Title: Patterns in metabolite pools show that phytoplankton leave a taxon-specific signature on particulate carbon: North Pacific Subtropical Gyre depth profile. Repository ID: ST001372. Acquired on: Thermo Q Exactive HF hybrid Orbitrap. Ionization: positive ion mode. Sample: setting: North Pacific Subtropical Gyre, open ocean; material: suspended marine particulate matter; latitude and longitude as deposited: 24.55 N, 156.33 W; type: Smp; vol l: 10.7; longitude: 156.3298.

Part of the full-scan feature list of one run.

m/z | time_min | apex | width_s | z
156.991 | 6.05 | 1.7e5 | 7 | -
610.344 | 6.05 | 5.4e4 | 10 | 1
330.169 | 6.05 | 5.2e4 | 2 | 2
188.564 | 6.06 | 1.2e5 | 3 | -
95.050 | 6.06 | 6.7e5 | 9 | -
111.021 | 6.06 | 3.4e5 | 6 | -
216.096 | 6.07 | 5.8e4 | 1 | -
575.804 | 6.07 | 5.6e4 | 2 | -
582.812 | 6.07 | 5.6e4 | 2 | 2
475.759 | 6.08 | 7.3e4 | 3 | 2
576.304 | 6.10 | 6.1e4 | 3 | -
670.366 | 6.10 | 5.9e4 | 9 | -
477.306 | 6.10 | 5.4e4 | 3 | -
320.171 | 6.10 | 5.2e4 | 3 | -
123.046 | 6.11 | 8.5e4 | 3 | -
156.991 | 6.14 | 1.4e5 | 9 | -
111.021 | 6.15 | 3.1e5 | 5 | -
216.096 | 6.15 | 5.9e4 | 20 | -
397.190 | 6.15 | 5.1e4 | 3 | -
129.055 | 6.16 | 4.0e5 | 1 | -
99.045 | 6.16 | 3.7e5 | 1 | -
141.047 | 6.16 | 2.4e5 | 1 | -
115.039 | 6.16 | 2.3e5 | 1 | -
109.029 | 6.16 | 1.9e5 | 2 | 1
145.050 | 6.16 | 1.6e5 | 1 | -
126.055 | 6.16 | 1.4e5 | 1 | -
143.034 | 6.16 | 1.3e5 | 3 | -
113.024 | 6.16 | 1.2e5 | 1 | -
231.116 | 6.16 | 1.2e5 | 1 | -
110.060 | 6.16 | 9.2e4 | 1 | -
96.045 | 6.16 | 8.5e4 | 1 | -
180.096 | 6.16 | 6.7e4 | 2 | -
98.061 | 6.16 | 6.2e4 | 1 | -
187.133 | 6.16 | 6.0e4 | 2 | -
132.102 | 6.16 | 5.9e4 | 1 | -
188.564 | 6.18 | 1.3e5 | 23 | -
144.138 | 6.21 | 1.4e5 | 4 | -
251.164 | 6.21 | 9.0e4 | 3 | 1
233.154 | 6.21 | 7.9e4 | 3 | -
113.024 | 6.21 | 6.8e4 | 3 | -
236.165 | 6.22 | 5.2e4 | 3 | -
508.276 | 6.23 | 6.0e4 | 7 | 1
111.021 | 6.24 | 3.0e5 | 1 | -
156.991 | 6.25 | 1.4e5 | 4 | -
173.079 | 6.26 | 7.8e4 | 281 | -
516.340 | 6.27 | 6.1e4 | 3 | -
167.994 | 6.28 | 2.9e5 | 4 | -
183.989 | 6.29 | 1.7e5 | 4 | -
173.576 | 6.29 | 7.0e4 | 3 | -
153.062 | 6.29 | 6.0e4 | 2 | -
600.303 | 6.29 | 5.4e4 | 3 | 1
264.091 | 6.30 | 5.6e4 | 3 | -
127.039 | 6.31 | 4.2e5 | 2 | -
123.046 | 6.32 | 7.8e4 | 9 | -
111.044 | 6.32 | 7.8e4 | 2 | -
198.149 | 6.35 | 1.0e5 | 3 | -
624.360 | 6.35 | 8.5e4 | 10 | 1
216.096 | 6.35 | 6.8e4 | 11 | -
209.154 | 6.35 | 6.3e4 | 6 | -
296.141 | 6.36 | 8.0e4 | 3 | -
156.991 | 6.37 | 1.6e5 | 6 | -
111.021 | 6.37 | 3.4e5 | 12 | -
127.039 | 6.38 | 4.8e5 | 1 | -
141.047 | 6.38 | 1.8e5 | 3 | -
143.034 | 6.38 | 8.7e4 | 2 | -
145.050 | 6.38 | 5.8e4 | 2 | -
126.055 | 6.38 | 5.7e4 | 1 | -
622.344 | 6.40 | 7.5e4 | 9 | 1
123.046 | 6.43 | 8.3e4 | 2 | -
317.150 | 6.43 | 6.6e4 | 2 | -
175.112 | 6.43 | 6.1e4 | 4 | -
193.123 | 6.43 | 5.9e4 | 4 | -
216.160 | 6.44 | 4.5e5 | 4 | 1
170.118 | 6.44 | 6.6e4 | 4 | -
123.046 | 6.46 | 8.1e4 | 2 | -
127.039 | 6.47 | 4.4e5 | 1 | -
141.047 | 6.47 | 1.4e5 | 2 | -
145.050 | 6.47 | 7.0e4 | 2 | -
115.039 | 6.47 | 6.0e4 | 1 | -
625.005 | 6.47 | 5.6e4 | 3 | -
623.008 | 6.47 | 5.5e4 | 2 | -
129.055 | 6.47 | 5.5e4 | 1 | -
156.991 | 6.48 | 1.8e5 | 9 | -
112.018 | 6.48 | 1.8e5 | 566 | -
188.563 | 6.48 | 1.5e5 | 1 | -
158.986 | 6.48 | 6.6e4 | 443 | -
227.983 | 6.49 | 1.6e5 | 445 | -
177.091 | 6.49 | 5.0e4 | 4 | -
200.991 | 6.53 | 5.2e4 | 228 | -
591.263 | 6.53 | 5.6e5 | 2 | 1
569.281 | 6.53 | 3.0e5 | 2 | 1
614.339 | 6.53 | 1.5e5 | 2 | 1
111.021 | 6.54 | 3.2e5 | 4 | -
571.313 | 6.54 | 1.3e5 | 2 | 1
115.039 | 6.55 | 7.7e5 | 2 | -
141.047 | 6.55 | 6.8e5 | 1 | -
113.060 | 6.55 | 4.8e5 | 1 | -
145.050 | 6.55 | 4.4e5 | 1 | -
126.055 | 6.55 | 4.2e5 | 1 | -
110.060 | 6.55 | 3.3e5 | 2 | -
143.034 | 6.55 | 3.3e5 | 2 | -
168.066 | 6.55 | 3.3e5 | 2 | -
113.024 | 6.55 | 2.7e5 | 1 | -
123.056 | 6.55 | 2.6e5 | 1 | -
96.045 | 6.55 | 2.5e5 | 1 | -
130.086 | 6.55 | 2.3e5 | 1 | -
218.157 | 6.55 | 2.0e5 | 48 | 1
102.055 | 6.55 | 2.0e5 | 1 | -
124.040 | 6.55 | 1.9e5 | 1 | -
98.061 | 6.55 | 1.6e5 | 2 | -
181.102 | 6.55 | 1.5e5 | 1 | -
128.071 | 6.55 | 1.4e5 | 1 | -
112.076 | 6.55 | 1.2e5 | 1 | -
140.071 | 6.55 | 1.1e5 | 2 | -
231.116 | 6.55 | 1.0e5 | 1 | -
183.989 | 6.55 | 1.0e5 | 7 | -
143.070 | 6.55 | 1.0e5 | 2 | -
114.055 | 6.55 | 1.0e5 | 1 | -
118.087 | 6.55 | 1.0e5 | 1 | -
104.071 | 6.55 | 1.0e5 | 1 | -
101.060 | 6.55 | 1.0e5 | 1 | -
125.060 | 6.55 | 9.8e4 | 2 | -
132.102 | 6.55 | 8.9e4 | 1 | -
125.071 | 6.55 | 7.7e4 | 2 | -
97.029 | 6.55 | 7.4e4 | 2 | -
186.076 | 6.55 | 7.0e4 | 2 | -
155.070 | 6.55 | 6.6e4 | 2 | -
139.075 | 6.55 | 6.5e4 | 1 | -
138.055 | 6.55 | 6.1e4 | 2 | -
169.086 | 6.55 | 6.0e4 | 2 | -
180.096 | 6.55 | 5.9e4 | 2 | -
422.210 | 6.55 | 5.7e4 | 2 | -
144.066 | 6.55 | 5.5e4 | 2 | -
260.149 | 6.55 | 5.3e4 | 29 | -
151.075 | 6.55 | 5.2e4 | 2 | -
142.086 | 6.55 | 5.0e4 | 1 | -
216.096 | 6.56 | 6.1e4 | 22 | -
526.267 | 6.56 | 5.4e4 | 2 | -
156.991 | 6.56 | 1.5e5 | 1 | -
477.086 | 6.56 | 4.9e4 | 2 | -
123.046 | 6.57 | 9.2e4 | 4 | -
188.564 | 6.57 | 1.4e5 | 8 | -
111.021 | 6.58 | 3.1e5 | 1 | -
156.991 | 6.60 | 1.4e5 | 2 | -
111.021 | 6.62 | 3.2e5 | 3 | -
111.541 | 6.62 | 8.0e4 | 170 | -
209.201 | 6.62 | 5.4e4 | 44 | -
156.991 | 6.63 | 1.6e5 | 5 | -
123.046 | 6.64 | 8.7e4 | 2 | -
333.206 | 6.65 | 5.2e4 | 11 | -
95.050 | 6.66 | 6.3e5 | 50 | -
200.165 | 6.66 | 4.9e4 | 7 | -
188.564 | 6.66 | 1.2e5 | 3 | -
556.297 | 6.67 | 8.2e4 | 3 | 1
193.123 | 6.68 | 3.7e5 | 3 | 1
175.112 | 6.68 | 2.0e5 | 3 | 1
102.533 | 6.68 | 1.2e5 | 391 | -
280.158 | 6.68 | 1.2e5 | 2 | 1
123.046 | 6.68 | 8.1e4 | 4 | -
175.169 | 6.70 | 1.9e5 | 3 | -
157.159 | 6.71 | 6.5e4 | 3 | -
754.423 | 6.71 | 5.1e4 | 9 | -
770.934 | 6.72 | 1.8e5 | 3 | 2
426.241 | 6.72 | 1.5e5 | 3 | 1
706.904 | 6.72 | 6.4e4 | 3 | 2
288.217 | 6.73 | 5.7e4 | 3 | -
188.564 | 6.74 | 1.4e5 | 6 | -
281.139 | 6.74 | 1.1e5 | 3 | 1
123.046 | 6.74 | 8.6e4 | 2 | -
156.991 | 6.75 | 1.6e5 | 1 | -
111.021 | 6.76 | 3.2e5 | 5 | -
153.011 | 6.77 | 5.0e4 | 426 | -
156.991 | 6.78 | 1.5e5 | 1 | -
216.096 | 6.78 | 5.9e4 | 23 | -
127.039 | 6.78 | 4.7e5 | 1 | -
141.047 | 6.78 | 1.7e5 | 3 | -
111.044 | 6.78 | 1.2e5 | 1 | -
115.039 | 6.78 | 7.6e4 | 3 | -
129.055 | 6.78 | 7.4e4 | 3 | -
126.055 | 6.78 | 6.0e4 | 1 | -
156.991 | 6.81 | 1.5e5 | 4 | -
188.564 | 6.81 | 1.4e5 | 5 | -
442.338 | 6.82 | 8.7e4 | 9 | 1
291.159 | 6.83 | 5.4e4 | 3 | -
123.046 | 6.84 | 9.6e4 | 5 | -
209.077 | 6.86 | 5.7e4 | 63 | -
294.264 | 6.87 | 8.5e4 | 4 | -
271.188 | 6.87 | 1.8e5 | 5 | 1
190.126 | 6.87 | 1.1e5 | 4 | -
266.233 | 6.87 | 5.4e4 | 5 | -
249.206 | 6.88 | 2.8e5 | 4 | 1
127.039 | 6.89 | 2.9e5 | 1 | -
245.186 | 6.89 | 1.4e5 | 3 | 1
156.991 | 6.89 | 1.5e5 | 3 | -
302.212 | 6.89 | 8.8e4 | 2 | -
134.090 | 6.90 | 7.3e4 | 3 | -
133.084 | 6.90 | 6.2e4 | 3 | -
301.179 | 6.90 | 6.1e4 | 2 | -
156.991 | 6.91 | 1.5e5 | 5 | -
123.046 | 6.91 | 8.5e4 | 5 | -
188.564 | 6.93 | 1.3e5 | 8 | -
129.055 | 6.93 | 3.1e5 | 1 | -
195.123 | 6.93 | 2.4e5 | 31 | -
99.045 | 6.93 | 2.2e5 | 1 | -
141.047 | 6.93 | 2.1e5 | 3 | 1
143.034 | 6.93 | 1.7e5 | 3 | -
113.024 | 6.93 | 1.6e5 | 1 | -
115.039 | 6.93 | 1.3e5 | 2 | -
126.055 | 6.93 | 1.2e5 | 1 | -
110.060 | 6.93 | 9.3e4 | 1 | -
145.050 | 6.93 | 8.3e4 | 3 | -
96.045 | 6.93 | 8.3e4 | 3 | -
168.066 | 6.93 | 7.2e4 | 3 | -
342.228 | 6.93 | 7.0e4 | 4 | 1
605.298 | 6.93 | 6.3e4 | 3 | -
125.060 | 6.93 | 5.7e4 | 2 | -
289.180 | 6.94 | 6.4e4 | 4 | -
261.110 | 6.96 | 6.8e4 | 3 | -
396.802 | 6.97 | 6.0e4 | 2 | 2
123.046 | 6.98 | 7.9e4 | 2 | -
513.325 | 6.99 | 8.1e4 | 3 | 1
321.206 | 7.00 | 8.3e4 | 3 | -
339.217 | 7.00 | 6.2e4 | 3 | -
241.104 | 7.02 | 1.9e5 | 3 | 1
338.091 | 7.02 | 9.8e4 | 5 | -
225.044 | 7.02 | 5.8e4 | 3 | -
658.329 | 7.02 | 5.5e4 | 4 | -
192.138 | 7.02 | 1.4e5 | 3 | 1
213.149 | 7.04 | 6.7e4 | 4 | -
189.091 | 7.04 | 6.6e4 | 3 | -
161.096 | 7.04 | 5.2e4 | 4 | -
123.046 | 7.04 | 9.9e4 | 3 | -
195.138 | 7.04 | 5.1e4 | 4 | -
156.991 | 7.06 | 1.5e5 | 6 | -
261.110 | 7.07 | 1.3e5 | 3 | 1
239.128 | 7.07 | 9.8e4 | 4 | 1
245.136 | 7.07 | 6.8e4 | 3 | -
141.047 | 7.07 | 2.2e5 | 2 | -
129.055 | 7.07 | 1.5e5 | 1 | -
111.044 | 7.07 | 1.2e5 | 2 | -
145.050 | 7.07 | 9.6e4 | 2 | -
126.055 | 7.07 | 9.4e4 | 1 | -
231.116 | 7.07 | 9.4e4 | 1 | -
163.075 | 7.07 | 8.6e4 | 5 | -
99.045 | 7.07 | 7.8e4 | 1 | -
96.045 | 7.07 | 7.3e4 | 3 | -
110.060 | 7.07 | 6.4e4 | 1 | -
123.046 | 7.08 | 9.6e4 | 5 | -
111.021 | 7.08 | 3.2e5 | 17 | -
200.201 | 7.08 | 6.3e4 | 3 | -
209.077 | 7.08 | 5.8e4 | 6 | -
188.563 | 7.09 | 1.5e5 | 3 | -
127.039 | 7.10 | 4.5e5 | 1 | -
111.044 | 7.10 | 9.0e4 | 1 | -
99.045 | 7.10 | 5.8e4 | 1 | -
104.071 | 7.10 | 5.3e4 | 2 | -
156.991 | 7.10 | 1.5e5 | 4 | -
230.175 | 7.11 | 7.0e4 | 4 | -
111.021 | 7.11 | 3.1e5 | 22 | -
407.207 | 7.12 | 9.0e4 | 2 | 1
188.563 | 7.12 | 1.5e5 | 2 | -
216.096 | 7.14 | 7.0e4 | 6 | -
273.185 | 7.15 | 5.8e4 | 5 | -
291.196 | 7.15 | 9.8e4 | 6 | 1
344.243 | 7.15 | 8.0e4 | 5 | 1
557.351 | 7.18 | 9.6e4 | 3 | 1
199.030 | 7.18 | 5.3e4 | 205 | -
637.308 | 7.19 | 4.5e5 | 3 | 1
156.991 | 7.20 | 1.5e5 | 6 | -
453.344 | 7.20 | 8.2e4 | 2 | 2
253.144 | 7.20 | 7.4e4 | 2 | -
123.046 | 7.21 | 1.1e5 | 5 | -
230.175 | 7.21 | 1.7e5 | 2 | 1
212.165 | 7.21 | 1.4e5 | 2 | -
275.233 | 7.21 | 5.7e4 | 2 | -
412.291 | 7.22 | 5.5e4 | 10 | -
199.133 | 7.23 | 8.2e4 | 5 | -
99.045 | 7.26 | 4.0e5 | 2 | -
113.060 | 7.26 | 3.1e5 | 2 | -
195.123 | 7.26 | 2.0e5 | 8 | 1
143.034 | 7.26 | 1.9e5 | 3 | -
113.024 | 7.26 | 1.6e5 | 2 | -
181.122 | 7.26 | 1.2e5 | 5 | -
124.040 | 7.26 | 1.0e5 | 4 | -
125.060 | 7.26 | 9.5e4 | 2 | -
201.185 | 7.26 | 8.2e4 | 4 | -
177.055 | 7.26 | 6.2e4 | 2 | -
225.185 | 7.26 | 5.1e4 | 10 | -
287.141 | 7.27 | 7.0e4 | 3 | -
141.047 | 7.27 | 3.8e5 | 2 | -
115.039 | 7.27 | 2.2e5 | 2 | -
110.060 | 7.27 | 1.9e5 | 2 | -
126.055 | 7.27 | 1.7e5 | 2 | -
145.050 | 7.27 | 1.7e5 | 1 | -
123.056 | 7.27 | 1.5e5 | 2 | -
96.045 | 7.27 | 1.4e5 | 2 | -
169.159 | 7.27 | 1.2e5 | 3 | -
112.076 | 7.27 | 8.2e4 | 3 | -
128.071 | 7.27 | 8.1e4 | 2 | -
98.061 | 7.27 | 7.5e4 | 2 | -
187.169 | 7.29 | 1.2e5 | 3 | -
127.039 | 7.30 | 5.5e5 | 1 | -
326.196 | 7.30 | 9.8e4 | 3 | 1
281.139 | 7.30 | 9.7e4 | 3 | -
303.120 | 7.30 | 5.0e4 | 3 | -
263.128 | 7.31 | 1.6e5 | 3 | 1
421.222 | 7.32 | 9.1e4 | 3 | 1
342.264 | 7.32 | 8.6e4 | 3 | 1
403.212 | 7.32 | 5.5e4 | 3 | -
156.991 | 7.33 | 1.5e5 | 3 | -
127.039 | 7.33 | 6.6e5 | 1 | -
195.123 | 7.33 | 1.7e5 | 2 | -
111.044 | 7.33 | 1.7e5 | 1 | -
99.045 | 7.33 | 9.3e4 | 1 | -
231.116 | 7.33 | 7.7e4 | 1 | -
201.185 | 7.33 | 7.2e4 | 3 | -
126.055 | 7.33 | 6.8e4 | 1 | -
191.107 | 7.35 | 7.2e4 | 3 | -
123.046 | 7.38 | 1.0e5 | 14 | -
223.064 | 7.38 | 5.3e4 | 8 | -
195.123 | 7.39 | 1.5e5 | 5 | -
187.169 | 7.39 | 8.1e4 | 3 | -
185.154 | 7.41 | 6.0e4 | 3 | -
167.143 | 7.42 | 5.3e4 | 3 | -
156.991 | 7.42 | 1.6e5 | 3 | -
188.564 | 7.42 | 1.3e5 | 6 | -
237.185 | 7.43 | 6.5e4 | 4 | -
183.175 | 7.44 | 9.5e4 | 3 | -
202.188 | 7.44 | 5.6e4 | 3 | -
195.123 | 7.44 | 1.9e5 | 3 | -
141.047 | 7.44 | 1.7e5 | 3 | -
111.044 | 7.44 | 1.3e5 | 1 | -
143.034 | 7.44 | 1.1e5 | 1 | -
165.164 | 7.44 | 1.1e5 | 3 | -
124.040 | 7.44 | 9.8e4 | 3 | -
96.045 | 7.44 | 9.0e4 | 1 | -
500.380 | 7.44 | 8.3e4 | 5 | 1
126.055 | 7.44 | 7.4e4 | 1 | -
110.060 | 7.44 | 7.1e4 | 1 | -
207.138 | 7.44 | 7.0e4 | 3 | -
113.024 | 7.44 | 6.2e4 | 2 | -
99.045 | 7.44 | 5.8e4 | 1 | -
105.044 | 7.44 | 5.1e4 | 2 | -
115.039 | 7.44 | 5.0e4 | 1 | -
201.131 | 7.46 | 7.9e4 | 7 | -
156.991 | 7.47 | 1.4e5 | 1 | -
111.020 | 7.47 | 2.9e5 | 1 | -
111.044 | 7.50 | 4.9e5 | 1 | -
141.047 | 7.50 | 4.0e5 | 1 | -
99.045 | 7.50 | 1.8e5 | 1 | -
145.050 | 7.50 | 1.8e5 | 1 | -
126.055 | 7.50 | 1.6e5 | 2 | -
199.566 | 7.50 | 1.6e5 | 5 | 2
195.123 | 7.50 | 1.6e5 | 11 | 1
109.102 | 7.50 | 7.8e4 | 9 | -
110.060 | 7.50 | 7.4e4 | 1 | -
201.185 | 7.50 | 4.0e5 | 4 | -
220.079 | 7.50 | 2.3e5 | 5 | -
260.114 | 7.50 | 8.1e4 | 5 | -
207.552 | 7.50 | 7.5e4 | 5 | -
156.991 | 7.51 | 1.4e5 | 2 | -
286.157 | 7.52 | 5.5e4 | 2 | 1
156.991 | 7.53 | 1.4e5 | 2 | -
393.210 | 7.54 | 5.3e4 | 3 | 1
158.154 | 7.55 | 3.1e5 | 4 | 1
237.185 | 7.55 | 5.6e4 | 5 | -
123.046 | 7.56 | 1.1e5 | 8 | -
484.270 | 7.57 | 2.4e5 | 3 | 1
483.260 | 7.57 | 5.6e4 | 3 | -
321.206 | 7.57 | 4.9e4 | 2 | -
191.107 | 7.58 | 4.9e5 | 3 | 1
163.112 | 7.58 | 3.0e5 | 3 | 1
156.991 | 7.58 | 1.4e5 | 5 | -
165.062 | 7.58 | 7.9e4 | 3 | -
185.576 | 7.58 | 6.4e4 | 3 | -
330.174 | 7.58 | 6.1e4 | 3 | -
307.154 | 7.58 | 6.0e4 | 3 | -
209.117 | 7.59 | 6.7e5 | 3 | 1
251.201 | 7.59 | 7.2e4 | 3 | -
551.271 | 7.59 | 4.1e5 | 2 | 1
596.328 | 7.59 | 1.4e5 | 3 | 1
143.011 | 7.59 | 1.1e5 | 328 | -
295.112 | 7.59 | 6.7e4 | 2 | -
145.101 | 7.59 | 5.8e4 | 3 | -
343.227 | 7.60 | 6.2e4 | 3 | -
172.170 | 7.61 | 5.4e4 | 5 | -
129.055 | 7.62 | 5.3e5 | 3 | -
115.039 | 7.62 | 4.3e5 | 3 | -
99.045 | 7.62 | 3.7e5 | 1 | -
141.047 | 7.62 | 3.3e5 | 2 | -
145.050 | 7.62 | 2.3e5 | 2 | -
126.055 | 7.62 | 2.0e5 | 1 | -
123.056 | 7.62 | 1.4e5 | 2 | -
110.060 | 7.62 | 8.9e4 | 1 | -
96.045 | 7.62 | 8.1e4 | 1 | -
113.024 | 7.62 | 7.0e4 | 1 | -
128.071 | 7.62 | 6.3e4 | 2 | -
143.034 | 7.62 | 6.0e4 | 3 | -
112.076 | 7.62 | 5.3e4 | 2 | -
188.564 | 7.64 | 1.7e5 | 12 | -
